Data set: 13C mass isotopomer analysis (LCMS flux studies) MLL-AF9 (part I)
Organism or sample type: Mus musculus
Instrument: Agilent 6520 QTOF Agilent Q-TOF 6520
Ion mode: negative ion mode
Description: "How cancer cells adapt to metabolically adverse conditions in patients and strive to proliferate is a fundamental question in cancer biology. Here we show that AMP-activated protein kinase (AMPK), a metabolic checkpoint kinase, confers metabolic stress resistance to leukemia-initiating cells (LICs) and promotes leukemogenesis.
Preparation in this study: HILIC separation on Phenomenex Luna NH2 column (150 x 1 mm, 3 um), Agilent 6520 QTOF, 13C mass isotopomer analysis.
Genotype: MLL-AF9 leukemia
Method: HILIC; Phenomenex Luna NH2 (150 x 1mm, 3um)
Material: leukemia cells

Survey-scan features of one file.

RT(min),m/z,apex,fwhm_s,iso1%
7.72,227.103,1.5e3,20,-
7.74,726.522,4.2e3,88,-
7.74,740.545,2.6e3,6,-
7.74,657.565,2.2e3,39,-
7.77,597.528,2.9e3,67,-
7.77,788.528,2.2e3,70,-
7.79,581.078,1.5e3,20,-
7.81,728.546,2.4e3,142,-
7.81,822.587,2.2e3,15,-
7.81,727.526,2.1e3,79,-
7.81,671.611,1.3e3,15,-
7.81,227.105,1.3e3,13,-
7.82,187.107,2.3e3,63,-
7.82,874.453,1.5e3,41,-
7.82,748.533,1.5e3,8,-
7.82,823.577,1.3e3,8,-
7.82,789.534,1.2e3,13,-
7.84,839.546,3.2e3,103,-
7.84,600.508,1.4e3,8,-
7.86,662.545,1.6e3,41,-
7.89,740.538,2.7e3,11,39
7.89,756.521,1.8e3,31,-
7.91,803.575,5.2e3,129,-
7.91,666.605,1.2e3,7,-
7.92,215.031,1.4e3,9,-
7.94,132.012,1.7e3,29,-
7.94,391.288,1.5e3,28,-
7.96,811.524,4.3e3,96,-
7.96,677.540,2.1e3,6,-
7.96,688.607,1.4e3,8,-
7.99,807.534,1.3e3,6,-
8.01,198.954,2.1e3,29,-
8.01,679.461,1.7e3,14,-
8.04,208.934,4.0e3,38,-
8.06,232.924,5.2e3,32,-
8.06,912.569,2.9e3,106,-
8.06,718.458,2.5e3,43,68
8.06,702.531,2.3e3,71,-
8.06,330.080,1.5e3,49,-
8.06,330.917,1.4e3,26,-
8.07,806.544,2.8e3,16,-
8.07,286.912,1.7e3,26,-
8.09,701.510,3.0e3,72,-
8.09,849.640,2.3e3,34,-
8.09,646.455,1.9e3,65,-
8.09,586.527,1.8e3,75,-
8.09,286.916,1.7e3,7,-
8.09,840.548,1.7e3,36,-
8.09,703.524,1.6e3,74,53
8.09,289.062,1.3e3,15,-
8.11,210.931,2.1e3,37,-
8.11,632.509,1.2e3,34,-
8.12,172.957,3.7e3,40,-
8.12,119.036,3.6e3,46,-
8.12,368.245,2.7e3,45,-
8.12,829.577,2.6e3,96,-
8.14,258.920,5.3e3,31,-
8.14,660.546,4.2e3,62,-
8.14,620.444,1.6e3,24,-
8.14,890.597,1.6e3,70,-
8.14,146.865,1.2e3,40,-
8.16,581.513,4.4e3,209,-
8.16,755.537,3.3e3,77,-
8.16,812.532,2.5e3,61,-
8.16,312.907,2.4e3,26,-
8.16,329.092,2.0e3,46,-
8.16,154.946,1.7e3,40,-
8.16,742.533,1.3e3,9,-
8.17,257.924,1.3e3,29,-
8.17,517.148,1.3e3,59,-
8.19,808.519,5.3e3,41,-
8.19,823.554,2.0e3,11,-
8.19,248.044,1.5e3,46,-
8.19,580.156,1.5e3,64,-
8.19,314.905,1.3e3,29,-
8.19,679.535,1.2e3,26,-
8.19,235.038,1.2e3,11,-
8.21,828.577,5.0e3,102,-
8.21,871.572,4.4e3,64,70
8.21,822.574,4.1e3,64,-
8.21,677.469,4.0e3,9,-
8.21,675.484,3.5e3,71,-
8.21,674.485,3.4e3,61,-
8.21,503.096,2.9e3,128,-
8.21,830.573,2.9e3,92,-
8.21,292.073,2.2e3,18,-
8.21,581.074,1.7e3,20,-
8.21,331.100,1.5e3,67,-
8.21,813.535,1.3e3,41,-
8.21,401.048,1.3e3,34,-
8.21,683.571,1.3e3,16,-
8.21,723.498,1.2e3,34,-
8.22,119.042,2.5e3,14,-
8.22,636.523,1.3e3,8,-
8.24,661.535,4.3e3,64,-
8.24,631.506,2.5e3,60,-
8.24,443.232,2.3e3,72,46
8.24,274.050,2.2e3,34,-
8.24,801.564,1.9e3,106,-
8.24,388.130,1.5e3,55,-
8.24,823.634,1.3e3,8,-
8.24,347.089,1.3e3,20,-
8.24,666.599,1.3e3,124,-
8.26,501.098,5.1e3,176,-
8.26,369.240,3.7e3,59,33
8.26,846.645,3.3e3,268,-
8.26,261.056,2.7e3,40,-
8.26,633.498,2.2e3,70,-
8.26,395.274,2.1e3,45,-
8.26,823.564,2.0e3,9,-
8.26,278.112,1.3e3,31,-
8.26,671.466,1.3e3,71,-
8.27,749.535,4.6e3,89,-
8.27,270.975,4.3e3,29,-
8.27,619.435,4.2e3,74,-
8.27,820.633,3.5e3,66,-
8.27,272.981,3.0e3,32,-
8.27,658.577,2.4e3,58,-
8.27,734.505,2.2e3,10,-
8.27,173.093,1.6e3,13,-
8.29,848.646,3.2e3,83,-
8.29,849.609,2.5e3,19,-
8.29,831.576,1.4e3,79,-
8.29,371.196,1.3e3,11,-
8.29,523.109,1.2e3,18,-
8.31,873.570,4.5e3,27,-
8.31,215.069,3.1e3,17,-
8.31,198.990,2.9e3,8,-
8.31,756.536,1.6e3,8,-
8.31,271.979,1.5e3,22,-
8.32,74.025,4.1e3,22,-
8.32,634.519,3.0e3,28,66
8.32,875.575,3.0e3,28,55
8.32,762.522,2.2e3,21,54
8.32,982.572,1.7e3,23,-
8.32,908.543,1.4e3,20,-
8.32,909.543,1.3e3,30,-
8.34,392.118,3.6e3,16,-
8.34,636.527,2.2e3,24,-
8.34,187.113,2.2e3,8,-
8.34,932.556,1.9e3,22,-
8.36,309.081,3.5e3,28,-
8.36,874.575,3.0e3,26,-
8.36,215.071,2.7e3,15,-
8.37,217.073,3.9e3,12,-
8.37,907.540,1.7e3,22,-
8.39,442.224,2.9e3,35,-
8.39,406.161,1.5e3,15,-
8.39,756.547,1.3e3,11,-
8.39,130.991,1.2e3,35,-
8.41,581.146,2.3e3,35,-
8.41,842.576,1.7e3,55,-
8.41,295.040,1.6e3,16,-
8.41,715.512,1.5e3,9,-
8.41,626.535,1.5e3,19,-
8.42,148.990,3.2e3,21,-
8.42,734.499,2.3e3,32,-
8.42,958.570,1.8e3,27,-
8.44,225.024,5.7e3,22,-
8.44,303.004,2.8e3,13,-
8.44,715.519,1.8e3,11,-
8.44,582.152,1.5e3,30,-
8.44,423.093,1.3e3,33,-
8.44,503.170,1.2e3,21,-
8.44,310.089,1.2e3,19,-
8.44,919.544,1.2e3,25,68
8.46,583.156,1.6e3,30,46
8.47,785.516,4.0e3,63,-
8.47,820.611,3.1e3,15,-
8.47,224.020,3.1e3,24,-
8.49,628.543,1.7e3,19,-
8.51,115.021,3.8e3,24,-
8.51,117.026,2.7e3,24,-
8.51,192.998,1.3e3,17,-
8.51,445.228,1.2e3,13,-
8.52,116.029,1.4e3,13,-
8.52,89.024,1.4e3,20,-
8.52,288.981,1.3e3,10,-
8.54,650.459,2.0e3,41,-
8.54,225.083,1.7e3,12,-
8.54,391.283,1.6e3,7,-
8.54,816.570,1.4e3,30,-
8.56,311.089,2.0e3,18,-
8.56,150.996,1.7e3,25,-
8.56,387.069,1.3e3,30,-
8.57,465.149,2.3e3,6,-
8.57,701.511,1.5e3,8,-
8.57,706.468,1.3e3,43,-
8.59,115.075,2.1e3,172,-
8.59,702.540,1.5e3,9,-
8.59,288.986,1.4e3,10,-
8.61,817.567,1.2e3,7,-
8.62,423.093,1.3e3,14,-
8.62,201.086,1.2e3,9,-
8.64,599.246,1.7e3,14,-
8.64,203.095,1.5e3,15,-
8.64,890.609,1.3e3,8,-
8.64,339.043,1.3e3,18,-
8.66,782.533,2.3e3,15,-
8.66,697.174,1.7e3,218,-
8.66,244.130,1.5e3,31,-
8.66,850.547,1.4e3,13,-
8.67,271.099,2.3e3,12,-
8.67,271.152,1.3e3,14,-
8.67,258.925,1.3e3,8,-
8.69,225.086,2.0e3,13,-
8.69,786.522,1.7e3,66,-
8.71,256.235,1.3e3,29,-
8.71,171.039,1.2e3,18,-
8.72,181.048,2.4e3,16,-
8.72,347.086,1.4e3,14,-
8.72,515.275,1.2e3,16,-
8.74,181.044,2.5e3,8,-
8.74,688.607,1.5e3,42,-
8.76,629.278,1.9e3,35,-
8.77,313.112,2.0e3,22,-
8.77,466.139,1.4e3,18,-
8.77,605.294,1.3e3,32,-
8.81,218.991,1.9e3,33,-
8.82,389.115,1.4e3,10,-
8.84,782.550,2.1e3,34,-
8.84,850.623,1.4e3,11,-
8.86,767.551,1.6e3,9,-
8.86,235.181,1.3e3,41,-
8.86,288.069,1.2e3,16,-
8.87,582.257,2.2e3,14,-
8.87,599.264,1.5e3,7,-
8.87,516.153,1.2e3,105,-
8.89,437.265,4.6e3,14,28
8.89,365.053,2.3e3,25,-
8.89,445.130,2.3e3,112,-
8.89,160.060,2.2e3,32,-
8.89,445.222,1.8e3,73,-
8.89,329.092,1.7e3,14,-
8.89,389.122,1.4e3,17,-
8.89,171.041,1.3e3,15,-
8.91,143.106,1.9e3,184,-
8.91,517.150,1.5e3,81,38
8.91,339.033,1.2e3,10,-
8.92,261.055,2.3e3,75,-
8.92,329.087,1.9e3,17,-
8.92,546.284,1.4e3,16,-
8.92,152.995,1.2e3,18,-
8.94,689.495,2.6e3,145,-
8.94,302.053,2.0e3,29,-
8.94,131.081,1.5e3,24,-
8.94,347.093,1.3e3,26,-
8.94,715.183,1.2e3,135,-
8.96,172.060,3.0e3,30,-
8.96,172.093,2.2e3,31,-
8.96,763.556,1.4e3,12,-
8.97,365.135,3.3e3,25,24
8.97,254.961,1.4e3,22,-
8.97,510.310,1.3e3,4,-
8.97,129.091,1.3e3,82,-
8.99,765.540,5.4e3,146,-
8.99,399.051,3.3e3,159,-
8.99,821.633,2.3e3,9,-
8.99,465.171,2.2e3,10,-
8.99,638.209,2.2e3,358,53
8.99,670.613,2.2e3,61,-
8.99,174.086,1.9e3,16,-
8.99,677.539,1.6e3,9,64
8.99,599.233,1.4e3,45,-
8.99,790.557,1.4e3,37,63
9.01,522.282,3.3e3,16,35
9.01,443.233,2.3e3,18,-
9.01,347.087,1.7e3,7,-
9.01,364.150,1.7e3,31,-
9.02,119.035,4.1e3,87,-
9.02,271.098,2.1e3,92,-
9.02,642.593,1.2e3,51,-
9.04,688.491,5.4e3,155,-
9.04,327.031,4.5e3,191,-
9.04,579.076,3.6e3,187,-
9.04,538.312,2.5e3,14,40
9.04,807.563,2.1e3,127,-
9.04,767.550,1.8e3,71,-
9.04,276.047,1.6e3,36,-
9.04,823.570,1.5e3,8,-
9.04,144.029,1.3e3,38,-
9.06,781.551,4.1e3,129,-
9.06,581.074,2.0e3,137,-
9.07,849.621,2.7e3,8,-
9.09,219.103,2.3e3,16,-
9.09,401.049,1.8e3,68,-
9.09,702.525,1.6e3,43,-
9.09,808.561,1.5e3,60,-
9.09,174.082,1.3e3,12,-
9.11,661.532,2.5e3,79,-
9.11,126.018,1.9e3,33,-
9.11,304.063,1.4e3,62,-
9.11,225.086,1.4e3,36,-
9.11,703.525,1.2e3,20,-
9.12,820.633,3.3e3,87,-
9.12,675.491,2.9e3,97,-
9.12,199.069,2.1e3,33,-
9.12,329.091,1.7e3,37,-
9.12,655.341,1.4e3,45,-
9.14,806.563,4.4e3,131,-
9.14,203.101,3.2e3,38,-
9.16,214.029,1.9e3,28,-
9.16,790.561,1.4e3,58,50
9.16,311.166,1.4e3,34,-
9.17,660.542,2.3e3,65,-
9.17,520.264,1.9e3,19,44
9.17,388.130,1.6e3,38,-
9.17,712.322,1.4e3,38,-
9.17,274.160,1.4e3,10,-
9.17,696.177,1.3e3,232,-
9.19,322.076,3.0e3,38,-
9.19,212.022,2.9e3,29,-
9.19,821.632,2.5e3,22,-
9.19,699.495,1.8e3,19,-
9.19,713.186,1.6e3,212,-
9.19,755.537,1.5e3,13,-
9.21,645.449,4.9e3,34,-
9.21,840.411,2.6e3,13,-
9.21,414.197,1.7e3,42,-
9.21,400.053,1.5e3,40,-
9.21,291.095,1.4e3,16,-
9.21,288.068,1.3e3,16,-
9.21,321.079,1.3e3,10,-
9.21,681.516,1.2e3,16,-
9.22,258.920,3.5e3,31,-
9.22,633.493,1.6e3,35,-
9.22,347.092,1.5e3,16,-
9.24,400.126,1.3e3,24,-
9.26,701.509,3.0e3,32,-
9.26,829.603,1.8e3,66,-
9.26,871.680,1.7e3,64,-
9.26,251.100,1.5e3,16,-
9.26,330.917,1.3e3,30,-
9.27,711.319,3.6e3,38,-
9.27,674.483,3.5e3,98,-
9.27,289.060,1.8e3,39,-
9.27,215.030,1.4e3,25,-
9.27,144.867,1.4e3,18,-
9.27,688.600,1.2e3,7,62
9.29,144.869,1.3e3,37,-
9.31,219.100,2.4e3,22,-
9.31,773.528,2.0e3,111,-
9.31,215.034,1.5e3,36,-
9.31,232.923,1.5e3,33,-
9.32,523.109,1.6e3,109,-
9.34,874.373,2.2e3,48,-
9.34,571.495,1.5e3,93,-
9.34,291.098,1.4e3,24,-
9.34,755.548,1.3e3,30,-
9.36,509.225,2.3e3,39,43
9.36,850.626,1.5e3,19,-
9.36,699.490,1.4e3,14,-
9.36,588.537,1.2e3,39,-
9.39,217.007,3.4e3,21,-
9.39,443.233,2.2e3,40,-
9.39,871.686,2.0e3,94,-
9.39,869.409,2.0e3,50,39
9.39,782.550,1.5e3,20,41
9.42,331.105,1.8e3,33,-
9.44,772.524,3.4e3,122,-
9.44,206.048,1.7e3,24,-
9.47,180.056,2.5e3,36,-
9.47,872.686,1.4e3,99,-
9.47,134.893,1.4e3,33,-
9.47,339.033,1.3e3,42,-
9.47,121.028,1.3e3,22,-
9.47,251.103,1.2e3,17,-
9.49,868.406,3.6e3,48,-
9.49,285.098,2.1e3,122,-
9.49,217.077,2.0e3,21,-
9.51,847.642,5.5e3,190,-
9.51,189.004,3.6e3,20,-
9.51,229.081,1.6e3,36,-
9.52,130.041,4.0e3,33,-
9.52,95.025,3.2e3,19,-
9.52,70.030,2.4e3,22,-
9.52,230.113,2.2e3,33,-
9.54,288.069,1.5e3,7,-
9.54,773.153,1.4e3,148,60
9.56,821.632,2.3e3,8,-
9.57,134.060,2.6e3,30,-
9.57,782.555,1.4e3,48,-
9.59,913.580,2.2e3,88,-
9.61,678.479,1.6e3,13,-
9.61,191.001,1.3e3,13,-
9.61,703.510,1.3e3,41,-
9.62,848.647,3.8e3,121,-
9.62,217.004,3.1e3,14,-
9.62,742.530,1.4e3,79,-
9.62,999.482,1.3e3,48,35
9.66,219.094,2.6e3,7,-
9.66,466.143,1.5e3,20,-
9.66,225.085,1.2e3,27,-
9.67,289.063,2.0e3,10,-
9.67,914.583,1.4e3,77,-
9.69,164.037,3.3e3,30,-
9.69,998.479,1.9e3,50,-
9.71,146.048,4.4e3,33,-
9.71,195.034,1.7e3,15,-
9.74,868.562,1.4e3,55,-
